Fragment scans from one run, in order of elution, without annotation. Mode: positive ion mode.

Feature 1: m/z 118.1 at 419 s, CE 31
                    #           mass/charge    relative abundance
                    1                  58.2                     6
                    2                  59.2                     4
                    3                  71.2                     8
                    4                  72.1                   100
                    5                  75.1                    14
                    6                  76.1                     3
                    7                  89.3                     3
                    8                  90.1                    10
                    9                  91.1                     3
                   10                  99.1                     9
                   11                 100.1                    36
                   12                 101.1                    11
                   13                 118.2                     8

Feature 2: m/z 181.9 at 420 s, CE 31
                    #           mass/charge    relative abundance
                    1                 133.2                    46
                    2                 134.1                   100
                    3                 135.1                    41
                    4                 136.1                     6
                    5                 149.0                     4
                    6                 153.1                     4
                    7                 154.1                     8
                    8                 162.0                     4
                    9                 163.1                    10
                   10                 164.0                    23

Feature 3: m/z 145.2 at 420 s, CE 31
                    #           mass/charge    relative abundance
                    1                  85.1                    76
                    2                  86.2                     5
                    3                  99.2                    20
                    4                 102.0                     4
                    5                 103.1                     5
                    6                 127.0                   100

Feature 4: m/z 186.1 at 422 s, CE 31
                    #           mass/charge    relative abundance
                    1                 104.1                     7
                    2                 110.1                    52
                    3                 111.1                     7
                    4                 120.1                     7
                    5                 123.1                    24
                    6                 139.1                    19
                    7                 140.2                    10
                    8                 143.0                    13
                    9                 151.1                    16
                   10                 157.1                    21
                   11                 167.1                    78
                   12                 168.1                    43
                   13                 169.0                   100
                   14                 170.1                    70

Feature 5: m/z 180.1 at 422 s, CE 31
                    #           mass/charge    relative abundance
                    1                 105.1                     4
                    2                 132.1                     7
                    3                 133.2                    60
                    4                 134.1                    65
                    5                 135.1                    15
                    6                 137.2                     3
                    7                 145.1                     4
                    8                 147.0                     3
                    9                 150.9                    39
                   10                 152.2                    17
                   11                 161.1                    14
                   12                 162.0                    39
                   13                 163.0                   100
                   14                 165.1                     4

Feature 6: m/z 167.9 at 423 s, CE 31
                    #           mass/charge    relative abundance
                    1                 105.1                     9
                    2                 107.1                    11
                    3                 109.1                     7
                    4                 111.2                     4
                    5                 121.1                    41
                    6                 122.1                    20
                    7                 123.1                    20
                    8                 125.1                    10
                    9                 126.1                     4
                   10                 139.1                    28
                   11                 140.1                    20
                   12                 149.0                    56
                   13                 150.0                   100
                   14                 151.1                    28

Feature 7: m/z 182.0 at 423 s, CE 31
                    #           mass/charge    relative abundance
                    1                 133.1                    51
                    2                 134.1                   100
                    3                 135.1                    43
                    4                 136.1                     6
                    5                 154.1                     7
                    6                 163.2                    14
                    7                 164.0                    33
                    8                 165.1                     3

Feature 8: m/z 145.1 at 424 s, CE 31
                    #           mass/charge    relative abundance
                    1                  85.1                    93
                    2                  86.1                     5
                    3                  98.3                     3
                    4                  99.2                    20
                    5                 102.0                     5
                    6                 103.2                     5
                    7                 126.2                     4
                    8                 127.1                   100

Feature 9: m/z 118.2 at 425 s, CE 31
                    #           mass/charge    relative abundance
                    1                  58.2                     4
                    2                  59.2                     4
                    3                  71.2                     6
                    4                  72.1                   100
                    5                  75.1                     9
                    6                  76.2                     4
                    7                  85.2                     3
                    8                  89.1                     4
                    9                  90.1                    11
                   10                  99.1                     8
                   11                 100.1                    34
                   12                 101.1                    10
                   13                 118.2                     9

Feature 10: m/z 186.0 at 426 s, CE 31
                    #           mass/charge    relative abundance
                    1                 110.1                    56
                    2                 111.2                     7
                    3                 119.9                     8
                    4                 123.2                    19
                    5                 139.2                    17
                    6                 140.1                     8
                    7                 142.9                    14
                    8                 149.1                     7
                    9                 151.2                    11
                   10                 157.1                    19
                   11                 167.1                    80
                   12                 168.1                    33
                   13                 169.0                   100
                   14                 170.0                    61

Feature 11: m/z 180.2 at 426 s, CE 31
                    #           mass/charge    relative abundance
                    1                 132.1                     6
                    2                 133.1                    61
                    3                 134.1                    83
                    4                 135.2                    19
                    5                 151.0                    13
                    6                 152.1                    20
                    7                 161.2                    11
                    8                 162.1                    38
                    9                 163.1                   100

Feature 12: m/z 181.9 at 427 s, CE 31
                    #           mass/charge    relative abundance
                    1                 133.2                    51
                    2                 134.1                   100
                    3                 135.1                    43
                    4                 136.1                     5
                    5                 154.1                     8
                    6                 163.2                    16
                    7                 164.0                    35

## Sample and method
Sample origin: Rattus norvegicus
Mass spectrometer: Thermo Q Exactive Orbitrap
Sample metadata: material: brain tissue; method: positive mode, reversed phase C18-PFP; chromatography: Reversed phase; ACE Excel 2 C18-PFP (100 x 2.1mm, 2um)
Study: Cocaine administration and withdrawal
